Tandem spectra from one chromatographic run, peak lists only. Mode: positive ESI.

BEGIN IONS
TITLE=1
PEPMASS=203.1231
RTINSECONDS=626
91.050 7
103.052 3
115.054 45
116.058 12
117.062 33
118.066 5
127.053 4
128.052 4
129.053 2
142.066 4
143.073 23
144.082 100
145.083 14
155.061 4
END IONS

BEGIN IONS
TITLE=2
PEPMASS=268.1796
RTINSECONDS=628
91.052 14
103.058 23
104.044 15
105.072 10
115.062 35
117.067 42
118.071 40
125.106 92
126.109 13
142.055 9
143.069 26
144.082 100
145.077 13
268.180 85
END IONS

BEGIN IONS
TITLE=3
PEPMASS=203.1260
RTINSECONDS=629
91.050 20
103.053 5
115.054 87
116.058 26
117.061 67
118.064 9
127.053 9
128.053 9
129.052 5
142.065 9
143.073 55
144.082 100
145.083 28
155.062 9
END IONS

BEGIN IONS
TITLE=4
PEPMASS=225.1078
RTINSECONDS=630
94.060 32
103.036 30
104.053 59
105.076 46
115.054 63
127.044 47
132.044 29
136.127 40
140.045 100
141.098 28
150.126 38
152.060 53
154.069 26
185.071 31
END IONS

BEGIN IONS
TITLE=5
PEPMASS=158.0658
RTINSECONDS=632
93.049 17
96.069 9
103.054 28
115.054 19
117.061 44
118.065 100
END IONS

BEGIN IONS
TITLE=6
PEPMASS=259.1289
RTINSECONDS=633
92.055 27
101.036 24
103.052 35
110.061 22
115.063 38
117.050 22
119.092 26
127.059 23
128.054 41
131.068 24
154.066 100
155.081 25
256.094 25
257.118 31
END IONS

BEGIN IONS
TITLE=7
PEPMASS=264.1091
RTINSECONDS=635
103.055 57
104.058 28
115.056 55
116.058 39
129.070 16
130.062 55
131.068 25
144.083 11
147.023 18
167.077 14
182.091 15
228.085 11
246.090 100
247.108 22
END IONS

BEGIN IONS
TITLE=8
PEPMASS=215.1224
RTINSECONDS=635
91.044 19
102.092 33
103.052 29
107.068 24
110.986 22
112.081 11
115.053 100
121.074 63
123.089 11
126.033 12
128.056 13
130.066 20
146.057 12
170.080 13
END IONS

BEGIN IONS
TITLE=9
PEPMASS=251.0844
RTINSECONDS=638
95.083 66
96.042 36
97.039 34
101.070 32
103.050 100
104.052 44
106.062 45
115.047 49
129.043 26
132.075 84
134.051 34
135.045 22
151.088 50
197.823 31
END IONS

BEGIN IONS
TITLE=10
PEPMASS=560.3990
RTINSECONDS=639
98.095 14
105.067 8
144.082 9
269.129 7
300.174 8
313.199 12
316.165 9
359.251 9
360.170 6
361.181 8
483.185 8
541.163 7
558.281 20
560.391 100
END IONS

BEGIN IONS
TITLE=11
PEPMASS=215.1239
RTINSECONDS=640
91.050 24
93.037 10
94.057 26
103.050 16
105.065 14
107.053 100
108.063 27
113.049 9
115.052 92
121.075 72
122.083 17
139.090 11
140.097 9
170.062 8
END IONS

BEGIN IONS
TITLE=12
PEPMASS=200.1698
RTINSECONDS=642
90.034 5
96.047 5
102.079 5
105.073 8
107.076 8
115.053 100
116.064 29
117.058 82
118.061 5
127.060 6
128.047 11
142.070 5
143.075 6
144.081 42
END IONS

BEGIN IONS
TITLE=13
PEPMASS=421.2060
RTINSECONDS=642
144.079 7
287.042 6
297.113 5
321.102 5
326.145 5
336.139 5
356.217 33
357.226 12
358.215 6
376.173 5
378.153 100
379.156 17
405.171 7
419.206 16
END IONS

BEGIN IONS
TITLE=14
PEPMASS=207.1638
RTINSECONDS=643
89.046 37
93.039 41
103.052 61
106.059 100
108.052 37
117.059 98
119.063 49
120.042 35
123.058 77
126.050 48
133.073 53
135.084 59
141.080 57
162.122 44
END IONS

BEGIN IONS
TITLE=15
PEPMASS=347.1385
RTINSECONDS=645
103.051 31
105.057 12
115.055 29
116.068 14
117.072 47
131.053 17
144.081 100
159.045 14
282.101 14
297.113 17
328.163 13
330.119 40
331.114 18
345.180 23
END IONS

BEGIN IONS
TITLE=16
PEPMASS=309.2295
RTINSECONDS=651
103.054 47
105.071 23
106.071 22
110.056 26
114.048 22
115.052 24
117.062 36
130.067 18
133.059 17
144.078 100
145.085 27
264.111 17
289.231 19
307.188 38
END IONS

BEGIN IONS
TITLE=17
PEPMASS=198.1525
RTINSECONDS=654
89.043 29
94.056 34
94.991 100
95.080 58
95.998 43
97.003 35
98.003 34
107.089 37
115.059 29
126.039 53
126.964 26
134.076 29
153.993 46
154.974 24
END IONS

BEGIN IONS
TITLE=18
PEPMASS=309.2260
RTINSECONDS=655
93.058 29
103.050 49
117.074 35
119.054 24
149.101 24
150.105 29
255.123 26
263.119 29
265.133 27
266.052 27
291.132 31
292.192 27
295.207 25
307.111 100
END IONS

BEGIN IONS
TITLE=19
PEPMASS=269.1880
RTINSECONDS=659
91.050 70
93.051 41
105.064 50
106.067 74
109.076 69
115.050 66
121.083 39
122.087 100
129.043 39
134.077 40
144.072 39
154.064 86
252.181 43
253.096 67
END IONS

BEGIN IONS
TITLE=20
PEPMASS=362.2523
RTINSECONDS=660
97.071 14
103.052 16
105.067 11
117.074 5
121.061 16
144.076 10
164.103 7
302.191 5
343.175 5
344.242 97
345.147 6
345.247 24
360.206 100
362.252 54
END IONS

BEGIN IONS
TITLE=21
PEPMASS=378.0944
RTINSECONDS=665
105.068 18
111.044 15
115.049 7
117.060 8
120.075 9
144.087 21
307.076 7
310.181 7
319.147 9
352.166 6
358.159 8
360.196 7
362.203 9
376.202 100
END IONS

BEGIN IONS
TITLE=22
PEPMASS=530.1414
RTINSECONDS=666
144.073 38
267.135 42
277.130 32
287.158 38
313.130 34
328.106 27
363.128 31
386.163 27
397.209 32
417.160 28
514.233 34
515.250 32
527.287 45
528.197 100
END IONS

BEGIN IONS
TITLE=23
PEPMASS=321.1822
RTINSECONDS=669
114.052 100
115.059 14
117.067 18
118.064 21
120.071 13
130.062 44
131.072 32
132.075 14
143.074 44
144.081 20
146.063 34
158.094 42
277.153 94
278.152 25
END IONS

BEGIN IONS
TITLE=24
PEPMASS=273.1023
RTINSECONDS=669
91.051 2
94.058 1
99.032 1
103.052 2
105.072 3
115.055 2
116.043 1
128.050 4
243.095 2
255.097 7
256.101 12
257.095 3
271.100 6
273.103 100
END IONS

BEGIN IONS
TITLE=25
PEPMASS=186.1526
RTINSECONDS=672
97.008 22
99.044 13
103.037 13
106.066 13
112.018 28
113.040 57
115.054 39
116.046 18
126.124 43
130.065 13
140.043 23
141.082 12
144.137 100
145.141 31
END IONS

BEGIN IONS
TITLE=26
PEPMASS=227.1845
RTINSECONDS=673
86.100 3
91.050 4
95.052 6
96.082 5
98.094 33
105.062 3
107.104 2
113.033 9
114.090 100
115.101 4
154.158 21
155.164 6
182.153 8
199.185 4
END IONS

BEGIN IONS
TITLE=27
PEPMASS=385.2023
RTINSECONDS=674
115.052 6
116.060 4
117.069 8
143.071 4
144.082 37
279.156 2
299.115 2
301.109 2
306.084 2
320.151 2
353.164 2
366.155 2
383.171 20
385.200 100
END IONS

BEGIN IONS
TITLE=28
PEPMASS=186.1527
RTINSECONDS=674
102.042 35
103.049 33
112.027 31
112.934 24
113.034 100
115.053 99
117.053 50
126.033 35
129.053 40
130.055 37
133.057 21
140.048 41
144.136 78
157.068 27
END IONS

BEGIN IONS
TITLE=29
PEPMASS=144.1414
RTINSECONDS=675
112.007 7
113.023 100
114.037 48
127.035 7
129.926 8
END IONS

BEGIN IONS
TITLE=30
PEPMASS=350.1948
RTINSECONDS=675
105.034 20
116.058 14
117.071 13
124.039 12
143.069 12
144.078 14
283.121 31
285.149 21
294.198 13
321.104 13
331.218 32
347.155 15
348.211 15
350.191 100
END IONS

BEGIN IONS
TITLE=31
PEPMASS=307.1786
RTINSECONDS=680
105.073 36
115.069 31
117.068 56
119.084 29
127.056 27
130.025 33
132.041 29
143.065 35
144.083 95
145.079 47
258.126 22
261.974 12
291.170 29
307.181 100
END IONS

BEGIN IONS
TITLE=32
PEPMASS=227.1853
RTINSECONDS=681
86.094 4
95.059 4
96.073 3
97.066 3
98.092 23
99.095 2
112.112 4
113.033 7
114.092 100
115.095 7
126.090 3
154.160 22
182.157 10
END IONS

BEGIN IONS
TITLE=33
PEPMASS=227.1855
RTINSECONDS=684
86.091 5
95.060 4
96.075 5
98.091 30
108.080 4
112.109 5
113.033 5
114.091 100
115.093 4
126.091 5
154.164 15
155.162 2
182.155 6
199.182 3
END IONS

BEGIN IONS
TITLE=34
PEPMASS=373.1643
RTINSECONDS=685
98.019 10
103.052 23
130.071 100
131.082 12
287.117 19
308.074 10
325.087 17
327.144 11
328.148 10
333.185 10
335.242 10
338.241 37
357.137 15
358.151 13
END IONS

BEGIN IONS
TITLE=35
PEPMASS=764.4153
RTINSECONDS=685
297.081 9
342.119 7
493.302 7
537.294 9
538.243 17
539.276 12
555.303 14
556.255 100
557.269 27
558.269 7
579.272 50
579.423 8
580.265 16
764.411 46
END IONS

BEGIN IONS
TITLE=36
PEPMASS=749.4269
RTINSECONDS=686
283.119 4
297.090 7
395.155 4
467.201 5
521.248 5
523.265 19
524.260 12
539.265 6
540.273 4
541.269 100
542.270 22
543.280 5
564.291 26
565.291 8
END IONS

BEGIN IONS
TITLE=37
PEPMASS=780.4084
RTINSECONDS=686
97.068 18
371.038 20
404.108 24
481.188 26
523.244 19
538.235 16
554.257 17
556.254 20
557.236 32
572.254 100
573.241 23
579.276 34
595.251 47
597.188 24
END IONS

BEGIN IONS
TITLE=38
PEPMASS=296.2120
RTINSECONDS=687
91.048 1
97.073 28
98.078 2
103.055 2
115.059 5
116.055 1
117.067 17
118.067 3
128.047 2
143.073 6
144.083 22
145.086 3
153.137 8
296.213 100
END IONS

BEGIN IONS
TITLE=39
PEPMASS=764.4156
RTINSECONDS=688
333.121 7
537.295 8
538.248 44
539.264 9
540.246 7
554.283 12
555.285 14
556.255 100
557.257 38
558.270 10
579.273 33
580.275 13
581.278 8
764.411 63
END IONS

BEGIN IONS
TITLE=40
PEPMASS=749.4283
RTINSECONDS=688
279.094 3
297.083 4
299.103 4
382.173 4
521.277 4
523.259 28
524.253 11
525.264 4
539.278 12
541.272 100
542.276 27
543.277 13
564.280 34
565.284 9
END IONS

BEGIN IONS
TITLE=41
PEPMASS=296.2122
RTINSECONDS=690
91.049 3
97.073 42
98.074 3
115.054 17
116.054 3
117.068 30
118.067 5
128.051 3
143.073 13
144.081 50
145.080 4
153.141 13
155.062 2
296.212 100
END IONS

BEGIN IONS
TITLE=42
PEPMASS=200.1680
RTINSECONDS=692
95.075 3
96.079 12
97.072 5
98.057 100
99.061 3
100.074 74
101.082 6
104.049 3
112.078 9
114.102 20
117.059 3
121.099 7
123.106 3
156.138 30
END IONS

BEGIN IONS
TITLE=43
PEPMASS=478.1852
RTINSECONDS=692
105.059 36
117.067 35
144.079 54
271.116 40
272.119 34
278.092 52
283.128 53
289.098 45
323.093 63
350.165 47
390.137 44
397.211 38
461.110 60
476.194 100
END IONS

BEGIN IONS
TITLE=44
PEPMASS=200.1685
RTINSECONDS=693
95.067 3
96.078 23
97.069 6
98.057 100
99.059 4
100.074 76
101.081 4
112.073 6
114.096 41
115.094 5
121.096 6
124.075 2
126.042 2
156.140 30
END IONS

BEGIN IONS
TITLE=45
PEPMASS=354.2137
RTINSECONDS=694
96.051 2
97.073 13
105.064 1
108.043 1
115.050 2
116.050 1
117.071 4
118.066 1
143.074 2
144.081 11
145.080 1
336.173 6
337.159 1
354.218 100
END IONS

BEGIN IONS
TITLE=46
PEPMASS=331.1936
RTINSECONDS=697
105.059 11
109.090 5
112.076 6
117.062 9
130.065 9
144.083 32
145.087 8
294.238 5
296.258 9
313.254 6
314.118 7
314.266 8
329.137 12
331.192 100
END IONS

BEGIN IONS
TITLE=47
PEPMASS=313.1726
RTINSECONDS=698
103.056 13
105.063 19
107.064 22
115.060 17
117.068 42
123.966 11
128.044 13
144.081 100
145.080 11
245.026 12
254.125 12
297.122 21
297.286 15
311.168 24
END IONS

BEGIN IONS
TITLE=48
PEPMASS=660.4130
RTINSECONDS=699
98.094 4
380.330 1
398.344 1
542.382 1
660.413 100
END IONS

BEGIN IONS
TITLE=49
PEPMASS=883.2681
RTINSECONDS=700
266.091 18
267.011 21
295.087 34
317.155 20
319.152 19
462.201 18
468.170 20
476.231 20
497.176 18
530.186 18
660.405 19
690.235 22
691.232 100
760.304 19
END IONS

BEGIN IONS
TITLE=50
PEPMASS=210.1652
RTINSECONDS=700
92.054 12
94.061 24
95.050 13
96.049 100
97.060 47
98.063 34
104.074 16
105.069 15
109.090 13
110.068 25
114.088 44
115.051 100
125.041 13
152.106 13
END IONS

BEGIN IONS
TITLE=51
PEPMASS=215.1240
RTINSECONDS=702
97.072 9
98.081 5
100.076 9
101.041 4
102.095 4
103.051 12
107.946 4
109.076 100
110.076 14
114.087 14
115.055 9
116.058 5
137.074 59
181.057 4
END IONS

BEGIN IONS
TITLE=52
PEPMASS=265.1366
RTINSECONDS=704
94.037 57
103.055 100
105.084 57
106.063 52
108.059 56
109.080 50
111.091 48
115.052 51
116.050 39
126.041 40
130.056 100
144.087 49
153.066 42
168.093 41
END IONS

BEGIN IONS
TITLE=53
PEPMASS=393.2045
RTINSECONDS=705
115.057 4
117.065 5
118.065 8
119.037 9
129.072 3
130.064 32
131.082 4
136.062 100
137.068 15
143.074 4
144.079 19
148.064 23
204.132 7
391.230 3
END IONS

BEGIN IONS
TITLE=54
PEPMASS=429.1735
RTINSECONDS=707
115.059 3
117.066 3
128.041 5
129.054 3
130.068 4
144.083 5
158.048 2
269.186 2
284.123 2
286.104 19
287.106 2
288.092 2
427.268 2
429.173 100
END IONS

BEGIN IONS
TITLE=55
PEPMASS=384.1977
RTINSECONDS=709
95.086 11
102.089 82
113.028 28
117.057 20
144.078 35
145.074 12
309.094 10
318.150 12
337.119 11
338.076 13
369.131 11
382.142 48
382.259 41
384.200 100
END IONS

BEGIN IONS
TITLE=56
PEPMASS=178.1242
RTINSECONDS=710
99.022 2
103.056 20
105.068 100
106.070 32
117.052 6
117.913 2
118.052 9
121.053 12
125.039 6
131.090 9
132.071 10
134.020 8
136.068 7
143.057 8
END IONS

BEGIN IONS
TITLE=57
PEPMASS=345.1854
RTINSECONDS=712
99.047 4
99.096 3
105.066 10
109.089 3
115.061 3
126.029 3
144.083 4
261.126 9
266.111 3
327.210 4
328.194 5
329.128 3
343.187 6
345.186 100
END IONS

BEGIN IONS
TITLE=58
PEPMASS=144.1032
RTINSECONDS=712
49.946 7
112.022 100
112.969 16
113.045 90
126.169 5
127.048 27
END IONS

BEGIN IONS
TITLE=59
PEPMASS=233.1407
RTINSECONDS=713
91.045 31
101.060 28
102.041 60
103.052 51
105.033 29
112.073 36
115.050 66
116.055 32
118.063 51
120.125 30
130.079 28
132.046 41
144.080 100
145.075 31
END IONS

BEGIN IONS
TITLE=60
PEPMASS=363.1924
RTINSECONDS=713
102.034 9
102.086 2
113.058 2
114.036 5
120.044 2
132.048 4
149.076 5
156.104 14
233.134 2
261.125 5
345.185 100
346.188 20
347.183 4
END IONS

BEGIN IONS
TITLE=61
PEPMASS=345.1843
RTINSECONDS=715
101.050 5
106.067 4
112.083 4
128.057 3
130.069 3
144.082 7
261.124 9
293.204 5
300.156 4
301.158 3
308.191 3
310.246 6
343.228 6
345.185 100
END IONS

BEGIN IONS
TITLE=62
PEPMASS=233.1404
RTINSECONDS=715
103.056 84
104.051 32
115.050 99
117.063 62
118.065 46
120.995 36
128.060 69
129.074 32
130.058 28
131.057 28
134.070 30
144.087 100
149.067 36
174.035 46
END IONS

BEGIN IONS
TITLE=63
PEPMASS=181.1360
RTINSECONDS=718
91.055 15
93.046 12
95.062 14
96.067 31
97.070 78
98.074 9
106.040 9
109.074 97
110.066 10
111.093 10
123.091 100
124.091 16
152.093 45
181.136 26
END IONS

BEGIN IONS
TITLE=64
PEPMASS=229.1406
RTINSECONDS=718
92.050 3
94.062 4
96.068 6
103.050 3
107.051 100
108.057 12
109.077 4
114.089 4
115.051 8
117.061 5
121.076 60
122.082 75
123.089 29
135.091 4
END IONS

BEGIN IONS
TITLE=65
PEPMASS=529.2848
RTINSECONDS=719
97.078 6
117.072 3
144.081 12
256.143 3
263.105 3
282.108 3
313.168 3
386.201 5
387.170 3
388.237 3
494.247 3
526.356 3
527.249 5
529.280 100
END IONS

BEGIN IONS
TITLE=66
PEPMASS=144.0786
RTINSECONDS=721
112.019 100
113.027 49
126.037 23
END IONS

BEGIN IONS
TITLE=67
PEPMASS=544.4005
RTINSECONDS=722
98.087 4
130.068 2
263.105 2
293.112 3
332.184 2
342.167 2
398.340 42
399.342 6
400.360 3
414.187 3
422.173 2
524.255 3
542.264 6
544.401 100
END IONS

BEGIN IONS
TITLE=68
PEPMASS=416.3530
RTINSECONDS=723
98.093 7
99.098 1
101.057 2
105.064 1
107.085 1
112.121 1
144.084 1
271.119 1
332.124 2
336.164 1
398.334 1
400.299 1
414.336 20
416.352 100
END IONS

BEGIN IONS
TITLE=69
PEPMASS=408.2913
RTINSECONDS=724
102.032 3
136.067 2
266.133 7
267.117 2
282.176 2
317.144 2
345.186 4
388.140 2
389.206 3
390.239 2
392.261 7
393.260 4
406.275 20
408.292 100
END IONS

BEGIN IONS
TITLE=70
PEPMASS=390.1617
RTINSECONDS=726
105.067 12
106.088 2
121.016 2
128.042 6
130.066 11
144.084 3
263.201 2
320.103 2
334.231 5
343.152 2
352.243 3
353.241 2
388.242 5
390.165 100
END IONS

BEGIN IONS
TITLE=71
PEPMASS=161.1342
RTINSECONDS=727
91.049 31
105.074 100
143.317 19
END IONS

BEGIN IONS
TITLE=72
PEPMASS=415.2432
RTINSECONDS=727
98.093 55
99.094 27
101.059 33
105.069 19
131.085 13
144.081 24
258.177 22
269.181 29
270.127 19
346.118 11
382.306 16
397.244 13
399.155 15
413.322 100
END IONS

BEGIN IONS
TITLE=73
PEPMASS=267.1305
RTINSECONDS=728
94.059 62
95.062 66
98.062 76
105.033 46
106.056 51
112.119 54
126.033 100
129.045 45
130.087 76
133.097 51
135.061 64
145.089 47
167.060 50
265.160 52
END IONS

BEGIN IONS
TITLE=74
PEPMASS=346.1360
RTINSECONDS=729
95.061 33
105.068 50
110.084 26
115.054 55
117.068 52
126.041 22
130.066 28
143.070 35
144.081 100
145.084 29
267.176 35
308.161 26
329.131 24
344.240 45
END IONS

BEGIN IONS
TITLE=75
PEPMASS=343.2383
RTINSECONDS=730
98.094 4
103.052 5
112.082 6
115.055 8
117.065 19
126.036 9
128.057 6
130.066 5
144.083 50
145.086 7
267.187 5
299.213 9
308.165 8
343.235 100
END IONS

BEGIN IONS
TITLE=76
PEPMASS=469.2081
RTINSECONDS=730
265.094 4
275.164 3
287.151 4
307.171 3
311.194 3
323.172 3
378.155 100
379.148 16
379.252 5
381.169 4
410.135 3
435.253 3
453.219 4
467.272 5
END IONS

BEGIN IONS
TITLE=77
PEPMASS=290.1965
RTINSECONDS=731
60.910 11
95.082 24
101.044 9
103.051 11
108.047 15
117.065 14
123.081 83
129.065 10
144.076 13
146.059 10
170.084 11
272.117 30
274.110 10
290.197 100
END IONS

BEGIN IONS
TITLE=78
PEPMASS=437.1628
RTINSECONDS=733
106.067 17
117.076 26
123.075 23
257.141 27
267.140 22
288.128 20
295.047 22
336.251 25
378.156 100
391.147 17
394.101 20
400.274 17
418.324 18
435.222 79
END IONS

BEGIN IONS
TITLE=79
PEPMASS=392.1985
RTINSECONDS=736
117.064 18
118.067 24
130.064 100
131.070 7
132.077 4
143.076 5
144.082 36
158.097 9
172.073 6
245.124 5
282.112 4
297.140 8
356.165 5
390.189 5
END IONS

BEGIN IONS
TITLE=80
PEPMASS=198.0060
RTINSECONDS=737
94.986 75
95.065 43
95.994 35
98.053 97
100.078 50
109.093 46
110.006 92
111.022 58
112.075 38
113.937 37
114.091 90
153.981 100
154.982 78
182.994 37
END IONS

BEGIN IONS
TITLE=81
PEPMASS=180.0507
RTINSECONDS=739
91.055 31
102.035 36
104.045 100
106.058 44
108.061 29
109.011 53
109.073 81
110.010 84
116.049 37
125.040 33
135.060 30
136.027 70
163.041 32
164.022 92
END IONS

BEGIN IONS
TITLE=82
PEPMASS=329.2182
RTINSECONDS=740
105.071 52
106.066 12
109.067 17
115.052 39
117.070 38
118.071 14
143.074 13
144.082 62
155.059 18
256.095 10
300.193 46
312.198 100
313.181 16
327.117 26
END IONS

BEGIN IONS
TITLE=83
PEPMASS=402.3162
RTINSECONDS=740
99.026 7
103.053 8
105.075 9
121.057 8
126.034 10
136.062 15
144.078 23
261.074 33
297.141 13
348.204 7
366.226 7
366.297 9
384.309 100
385.313 20
END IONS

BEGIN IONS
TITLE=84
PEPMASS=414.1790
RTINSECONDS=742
91.051 3
105.065 2
115.054 3
144.079 3
354.158 100
355.162 12
396.322 4
412.166 4
412.295 4
414.179 29
END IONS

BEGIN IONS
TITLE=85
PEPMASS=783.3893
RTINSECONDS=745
118.068 21
130.063 84
144.090 20
190.083 17
245.126 30
275.138 61
276.142 24
297.133 20
354.194 24
356.177 92
357.190 37
392.194 100
393.195 39
414.181 41
END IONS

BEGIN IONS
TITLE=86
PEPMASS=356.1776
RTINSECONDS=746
95.059 8
117.065 20
118.063 13
144.083 25
282.116 12
297.139 14
298.133 8
311.230 7
312.232 6
321.251 7
337.228 8
338.213 7
340.274 8
354.217 100
END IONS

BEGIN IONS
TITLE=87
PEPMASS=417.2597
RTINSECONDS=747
101.058 100
105.061 11
112.109 25
258.171 67
259.172 18
260.167 11
268.157 13
271.204 71
355.159 25
371.234 9
399.255 10
414.192 10
415.197 17
415.326 15
END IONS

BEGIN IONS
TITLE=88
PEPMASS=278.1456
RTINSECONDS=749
96.922 20
100.076 17
103.049 59
105.090 20
106.065 23
108.065 20
116.051 54
120.080 100
144.077 20
147.046 18
200.956 21
261.057 18
261.140 17
270.193 20
END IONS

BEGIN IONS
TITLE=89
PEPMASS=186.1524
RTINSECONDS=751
76.957 12
91.049 32
110.057 100
112.040 8
115.038 35
116.997 6
126.047 30
126.136 27
128.095 13
130.074 25
177.923 6
END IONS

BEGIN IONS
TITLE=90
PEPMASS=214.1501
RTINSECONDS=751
86.089 25
99.077 21
102.093 100
103.091 45
105.071 37
107.087 26
111.056 21
112.075 25
114.031 26
114.081 25
119.079 17
125.092 18
139.019 20
144.083 19
END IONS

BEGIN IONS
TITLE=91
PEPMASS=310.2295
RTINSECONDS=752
97.073 20
98.077 2
101.055 1
103.053 2
108.042 1
115.053 6
117.068 12
118.069 1
128.049 1
143.075 4
144.082 19
145.081 3
167.157 2
310.229 100
END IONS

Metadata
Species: Bacillus
Acquired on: micrOTOF-Q II
Method: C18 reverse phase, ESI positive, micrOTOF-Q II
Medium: A1 liquid medium
Setting: marine, Antarctica
Material: bacterial culture extract
Extract: ethyl acetate
Insecticidal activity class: C
Dataset: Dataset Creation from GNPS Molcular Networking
